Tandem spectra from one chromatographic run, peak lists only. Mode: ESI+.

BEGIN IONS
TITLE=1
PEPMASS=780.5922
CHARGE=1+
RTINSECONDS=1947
294.1806 18
389.1343 31
392.1327 100
762.3100 9
END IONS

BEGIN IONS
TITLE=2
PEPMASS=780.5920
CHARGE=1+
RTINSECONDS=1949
294.1765 16
389.1309 30
392.1186 100
762.3181 7
END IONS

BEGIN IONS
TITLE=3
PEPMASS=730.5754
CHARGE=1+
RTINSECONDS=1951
266.2627 11
294.2516 4
339.2026 13
364.1036 100
367.1573 22
392.1121 65
418.1182 41
712.3339 20
END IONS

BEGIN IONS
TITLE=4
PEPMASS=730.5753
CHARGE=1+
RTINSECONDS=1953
266.1230 16
294.1707 7
339.1850 13
364.0818 100
367.1571 27
392.1111 68
418.1115 30
712.2583 18
END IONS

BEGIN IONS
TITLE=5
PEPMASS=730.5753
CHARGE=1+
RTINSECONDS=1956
266.2096 16
294.2126 9
313.2499 4
339.1360 14
364.1027 100
367.1784 29
392.1427 82
418.1413 36
712.3331 19
END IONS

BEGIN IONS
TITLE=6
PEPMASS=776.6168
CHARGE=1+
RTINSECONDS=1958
294.2372 29
391.8581 66
559.3712 23
623.3024 23
635.1501 52
652.6058 83
733.0447 100
733.5836 50
758.0374 59
758.8552 26
END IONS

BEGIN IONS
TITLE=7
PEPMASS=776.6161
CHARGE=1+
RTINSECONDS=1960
392.2171 33
430.3267 22
502.7950 12
508.1170 15
591.1353 35
652.5016 100
713.3004 12
729.8611 17
733.3478 68
758.6883 54
END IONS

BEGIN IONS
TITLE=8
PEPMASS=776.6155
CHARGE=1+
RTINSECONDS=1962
392.1379 80
491.9179 26
494.2135 28
591.3235 100
635.3966 43
652.5306 96
663.0039 42
688.1105 33
729.8276 37
733.3003 58
END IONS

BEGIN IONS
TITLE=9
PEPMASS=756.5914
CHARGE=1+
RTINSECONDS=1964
292.1985 6
339.2484 7
367.1522 19
390.1564 100
418.1396 50
446.2043 10
615.2400 12
738.3107 12
END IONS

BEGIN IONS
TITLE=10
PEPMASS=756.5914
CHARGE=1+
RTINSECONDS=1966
292.2341 10
339.1693 7
367.1504 26
390.0715 100
418.1241 50
446.1097 10
483.3202 5
615.2202 13
738.3201 15
END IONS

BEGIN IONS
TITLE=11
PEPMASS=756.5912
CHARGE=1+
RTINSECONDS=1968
292.2454 8
320.3432 4
339.1325 7
364.1873 4
367.2512 18
390.1066 100
418.0958 53
446.1570 8
615.2189 11
738.2746 13
END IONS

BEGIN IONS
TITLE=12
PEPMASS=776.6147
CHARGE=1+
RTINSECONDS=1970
392.1090 81
591.4650 64
635.2986 76
684.1628 23
689.1207 23
718.3923 23
730.0347 33
733.3256 100
757.3939 43
758.4825 43
END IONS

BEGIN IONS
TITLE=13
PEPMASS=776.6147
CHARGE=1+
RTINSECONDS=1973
366.3864 13
390.3699 17
391.9734 61
546.9188 23
591.3401 16
635.2132 33
652.4909 100
733.2548 55
740.9965 22
757.9956 27
END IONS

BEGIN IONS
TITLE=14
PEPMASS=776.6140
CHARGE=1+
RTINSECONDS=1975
392.3659 23
482.3389 25
538.4569 12
591.2127 55
591.7501 19
652.6309 35
733.2731 100
740.1849 26
757.9173 13
758.6004 32
END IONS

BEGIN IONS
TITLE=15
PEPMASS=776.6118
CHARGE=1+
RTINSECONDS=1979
264.0323 19
392.2838 39
568.0914 25
591.3537 100
635.3532 51
652.2852 36
731.1254 18
733.5115 34
740.5328 30
758.5825 18
END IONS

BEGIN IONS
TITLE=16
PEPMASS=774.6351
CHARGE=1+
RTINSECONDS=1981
281.2088 4
294.9556 5
427.3225 6
506.2813 8
564.5787 6
633.2926 35
731.3356 100
732.3831 12
756.0728 24
756.6451 13
END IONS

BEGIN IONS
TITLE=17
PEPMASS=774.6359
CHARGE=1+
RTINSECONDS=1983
633.1149 20
633.6405 22
657.1284 6
693.8655 6
727.7462 8
731.3609 100
732.4971 11
755.3797 5
756.4254 24
757.0112 18
END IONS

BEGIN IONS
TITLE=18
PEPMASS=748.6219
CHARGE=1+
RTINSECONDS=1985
356.8113 25
364.1427 45
492.4411 22
510.2654 41
606.8436 48
607.5083 44
630.2065 33
712.8026 33
730.3582 100
730.9460 28
END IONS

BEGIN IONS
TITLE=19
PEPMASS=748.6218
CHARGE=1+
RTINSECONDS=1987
416.9089 35
431.0775 56
432.7708 42
490.6556 50
510.2826 69
606.3134 88
607.3539 98
705.4156 50
714.7346 32
730.4457 100
END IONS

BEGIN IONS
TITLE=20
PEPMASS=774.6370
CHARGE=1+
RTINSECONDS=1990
390.1814 8
449.2478 6
508.3381 10
510.3049 16
633.4323 10
697.9178 8
730.7581 6
731.3090 100
756.0545 20
756.7352 6
END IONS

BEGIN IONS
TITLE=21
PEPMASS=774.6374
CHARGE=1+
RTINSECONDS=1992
294.9706 8
390.3316 8
505.3253 10
633.4521 40
731.2622 100
731.8887 14
732.5899 12
738.5414 11
755.3995 9
755.9227 15
END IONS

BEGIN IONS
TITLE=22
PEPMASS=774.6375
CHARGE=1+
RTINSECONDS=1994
370.8249 5
385.2067 8
427.2027 6
510.2498 15
601.2128 6
633.4911 12
728.5090 6
731.3727 100
755.4415 15
756.4409 14
END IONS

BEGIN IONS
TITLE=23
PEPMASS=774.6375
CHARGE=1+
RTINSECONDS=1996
390.1331 7
427.1523 7
506.1722 9
510.2280 10
591.1211 10
633.3289 30
656.6237 7
731.4069 100
756.1722 23
757.0817 7
END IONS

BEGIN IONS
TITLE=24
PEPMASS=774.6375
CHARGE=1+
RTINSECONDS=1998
510.2426 31
525.3760 11
633.3284 51
645.3359 14
657.4268 17
731.1021 92
731.6832 100
738.2556 14
755.1628 11
756.4457 26
END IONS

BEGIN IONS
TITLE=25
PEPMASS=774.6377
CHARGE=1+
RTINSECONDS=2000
281.0168 11
470.2012 7
510.2644 19
590.9568 5
633.4323 24
715.4893 10
727.9081 7
731.3974 100
732.5795 9
755.4045 9
END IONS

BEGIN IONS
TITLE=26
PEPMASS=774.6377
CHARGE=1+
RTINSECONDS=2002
492.2695 10
504.3697 17
510.2548 23
607.2434 10
633.3878 23
657.0777 10
726.0397 18
731.2888 100
742.5564 11
755.5201 11
END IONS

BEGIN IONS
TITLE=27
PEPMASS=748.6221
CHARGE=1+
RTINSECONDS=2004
364.3165 10
478.1028 15
492.1234 11
510.3122 55
606.2565 100
607.2294 25
630.5425 18
646.9117 17
648.1192 33
730.2227 35
END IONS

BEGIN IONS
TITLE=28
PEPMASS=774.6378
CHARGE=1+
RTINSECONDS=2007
390.1040 7
427.2634 5
510.2468 27
632.2494 9
633.5502 9
727.7385 6
731.2932 100
752.8130 6
755.4662 13
756.3185 13
END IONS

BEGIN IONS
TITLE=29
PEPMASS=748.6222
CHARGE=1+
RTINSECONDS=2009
430.3468 17
478.1893 26
510.2243 100
606.3529 48
607.1339 12
630.3496 20
647.8568 18
714.6177 12
730.1449 21
730.7614 12
END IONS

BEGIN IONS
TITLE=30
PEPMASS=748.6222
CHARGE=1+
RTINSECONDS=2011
364.1490 19
431.0177 22
510.2299 100
565.2659 12
605.6371 11
606.4179 61
630.1588 14
647.9680 55
729.8521 24
730.4504 42
END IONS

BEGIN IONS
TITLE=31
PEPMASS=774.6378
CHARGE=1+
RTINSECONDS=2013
427.2943 13
492.1255 9
504.3773 11
508.3590 14
510.4517 43
518.9614 10
589.4244 11
633.4647 29
727.8831 18
731.3636 100
END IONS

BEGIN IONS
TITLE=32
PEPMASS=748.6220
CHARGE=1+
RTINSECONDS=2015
431.0593 25
432.8908 19
492.7108 19
510.2611 96
605.9534 47
606.4877 100
607.3219 29
630.3445 61
647.8356 33
730.4963 63
END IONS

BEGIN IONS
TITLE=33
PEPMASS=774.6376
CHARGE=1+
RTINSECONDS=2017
390.2407 19
482.2199 14
492.4815 18
504.3300 19
510.2526 44
633.5054 30
727.7405 18
731.3842 100
755.4147 11
756.1127 28
END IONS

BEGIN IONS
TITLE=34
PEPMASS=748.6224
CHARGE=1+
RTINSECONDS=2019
492.2395 42
510.2118 96
565.3159 49
606.3556 100
629.4211 34
630.3696 71
647.2650 50
648.1590 62
702.0394 39
730.5300 73
END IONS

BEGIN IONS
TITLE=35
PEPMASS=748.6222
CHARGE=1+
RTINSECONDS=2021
490.8122 15
510.2190 100
565.3080 26
606.3326 53
607.3104 41
628.4630 17
630.3694 18
648.0002 41
730.1037 24
730.6617 26
END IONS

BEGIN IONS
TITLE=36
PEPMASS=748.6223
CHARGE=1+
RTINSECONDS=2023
430.9671 25
478.2516 27
492.1693 18
510.2583 100
606.3890 78
607.1317 20
630.3337 46
647.9382 28
714.6512 19
730.4788 52
END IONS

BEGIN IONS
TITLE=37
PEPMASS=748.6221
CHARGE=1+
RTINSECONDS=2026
431.0609 23
510.2824 100
606.4161 72
607.4993 24
630.1277 25
630.6309 20
648.1082 57
705.5022 26
730.3051 99
730.9594 27
END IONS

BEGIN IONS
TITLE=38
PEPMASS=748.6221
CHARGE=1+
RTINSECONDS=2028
414.8681 35
430.8875 65
478.1916 35
510.1525 88
606.4562 66
607.3356 59
630.4028 37
648.1469 41
730.0068 100
730.5852 52
END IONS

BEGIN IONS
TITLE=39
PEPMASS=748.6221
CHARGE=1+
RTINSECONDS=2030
355.1620 14
431.0261 25
510.1439 100
606.3041 23
607.3225 27
630.2899 24
648.1920 57
649.2319 13
729.4997 13
730.5596 78
END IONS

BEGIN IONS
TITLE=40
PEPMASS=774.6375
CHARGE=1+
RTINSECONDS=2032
390.2982 28
504.5677 16
510.1345 65
538.2965 22
633.0982 45
633.7850 34
687.5178 17
710.0351 14
731.4048 100
738.2263 17
END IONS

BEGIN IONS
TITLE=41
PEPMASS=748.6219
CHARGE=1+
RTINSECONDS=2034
431.9040 23
510.2672 58
565.3735 24
606.3584 22
607.4255 56
647.7717 24
648.2760 21
649.1187 21
730.1190 35
730.6205 100
END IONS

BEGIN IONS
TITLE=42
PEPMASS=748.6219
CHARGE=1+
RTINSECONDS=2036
430.9871 49
432.7720 32
510.2142 36
606.2471 21
607.4126 35
649.0176 55
703.4242 27
729.3434 32
730.1923 100
731.0318 99
END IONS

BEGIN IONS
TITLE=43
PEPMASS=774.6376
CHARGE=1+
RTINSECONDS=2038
368.9713 36
390.0886 43
510.2001 40
538.3170 31
605.4284 42
628.2949 25
633.4523 84
731.2468 100
755.3269 52
756.5363 29
END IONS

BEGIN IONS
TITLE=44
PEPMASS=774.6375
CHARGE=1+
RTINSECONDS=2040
370.9097 16
492.5142 18
510.3697 23
714.2386 20
720.4996 17
728.8206 27
731.3143 100
755.3816 15
756.4729 18
757.0393 28
END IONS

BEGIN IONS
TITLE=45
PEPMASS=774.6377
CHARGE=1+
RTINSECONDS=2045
510.3135 24
518.2013 38
587.1730 18
630.6473 29
643.7155 19
675.1661 20
731.3953 100
732.7236 26
745.0300 20
757.4434 26
END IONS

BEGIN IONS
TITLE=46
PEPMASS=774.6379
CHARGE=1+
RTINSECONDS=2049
371.0004 38
429.1021 35
510.1985 31
590.2572 31
633.3942 58
726.2745 22
730.4669 40
731.4745 100
746.2865 26
756.4247 31
END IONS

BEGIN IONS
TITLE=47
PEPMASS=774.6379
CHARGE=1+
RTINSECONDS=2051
390.2883 11
448.8021 11
506.2853 14
510.2934 28
576.6248 14
631.7188 11
633.3431 18
656.2188 15
731.1886 100
756.6193 14
END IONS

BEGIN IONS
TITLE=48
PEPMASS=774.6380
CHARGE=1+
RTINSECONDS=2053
370.7969 10
431.4695 9
619.2582 14
632.8423 10
637.1959 11
731.2061 100
755.0517 11
756.4434 24
757.2016 35
765.1965 9
END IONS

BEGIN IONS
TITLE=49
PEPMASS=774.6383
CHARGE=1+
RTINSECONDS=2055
485.3713 20
522.4218 26
572.2074 24
633.3441 53
693.5305 13
731.2480 100
735.5842 28
753.5450 15
755.3721 23
756.3265 42
END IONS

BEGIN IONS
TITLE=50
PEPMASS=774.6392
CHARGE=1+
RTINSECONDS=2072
220.9641 8
356.6929 10
385.0843 10
390.4368 20
426.0374 7
633.4241 100
657.2294 22
725.2845 15
735.6279 6
765.2327 20
END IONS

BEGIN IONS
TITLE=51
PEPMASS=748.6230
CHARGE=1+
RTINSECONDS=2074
383.2095 12
431.8475 15
433.0977 31
603.0922 12
607.5801 36
649.2896 12
660.2887 12
682.1561 32
730.3246 100
731.0273 29
END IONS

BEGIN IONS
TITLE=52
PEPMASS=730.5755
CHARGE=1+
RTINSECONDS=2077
294.2464 11
339.1249 15
392.1326 100
420.2086 5
712.0459 5
712.6268 6
END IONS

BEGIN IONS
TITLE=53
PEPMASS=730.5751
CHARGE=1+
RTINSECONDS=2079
294.1772 13
339.0941 16
392.1224 100
420.1913 5
712.3349 10
END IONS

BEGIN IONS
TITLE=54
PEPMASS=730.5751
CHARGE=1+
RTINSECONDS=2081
294.1621 12
339.1577 15
392.0512 100
420.1968 7
712.3651 13
END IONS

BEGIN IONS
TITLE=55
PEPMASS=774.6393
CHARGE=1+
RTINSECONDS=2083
390.1200 52
444.5316 31
476.3617 18
487.3361 27
544.2981 26
633.5137 100
711.0777 29
712.4086 24
756.2172 96
757.4285 26
END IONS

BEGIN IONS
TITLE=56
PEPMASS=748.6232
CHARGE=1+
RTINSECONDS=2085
364.1026 29
390.1350 13
431.0537 12
478.2000 21
492.7968 41
607.5265 24
659.8282 16
681.9194 37
730.2563 100
730.8716 19
END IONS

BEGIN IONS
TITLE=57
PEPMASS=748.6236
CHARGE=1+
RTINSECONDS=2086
357.0312 20
364.3652 33
432.8019 13
493.0560 12
607.4885 41
615.5775 12
682.0406 37
698.9006 17
730.3600 100
730.8758 25
END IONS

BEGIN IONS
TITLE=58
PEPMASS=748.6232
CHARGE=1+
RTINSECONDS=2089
431.0474 34
432.9599 30
605.5693 17
607.4951 48
631.4060 14
640.5734 21
648.9808 23
681.9946 38
729.9124 15
730.4838 100
END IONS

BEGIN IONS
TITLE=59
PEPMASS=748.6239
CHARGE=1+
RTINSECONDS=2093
364.3606 17
431.0032 27
432.1471 18
567.0557 25
606.8596 22
607.4591 47
640.7073 17
682.0001 25
703.4894 22
730.3591 100
END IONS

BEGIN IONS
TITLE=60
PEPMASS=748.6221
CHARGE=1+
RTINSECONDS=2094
364.0698 23
429.3106 11
431.6745 15
432.5280 15
607.2333 14
681.9160 33
699.6291 20
712.6957 8
730.4648 100
739.7463 15
END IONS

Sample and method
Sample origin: Homo sapiens
Preparation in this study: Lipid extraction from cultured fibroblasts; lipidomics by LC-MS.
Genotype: PEX11 knockdown
Treatment: mock infection
Material: fibroblast cells
Title: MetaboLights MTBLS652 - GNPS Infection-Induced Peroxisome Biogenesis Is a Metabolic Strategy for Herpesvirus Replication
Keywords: GNPS Metabolomics MetaboLights
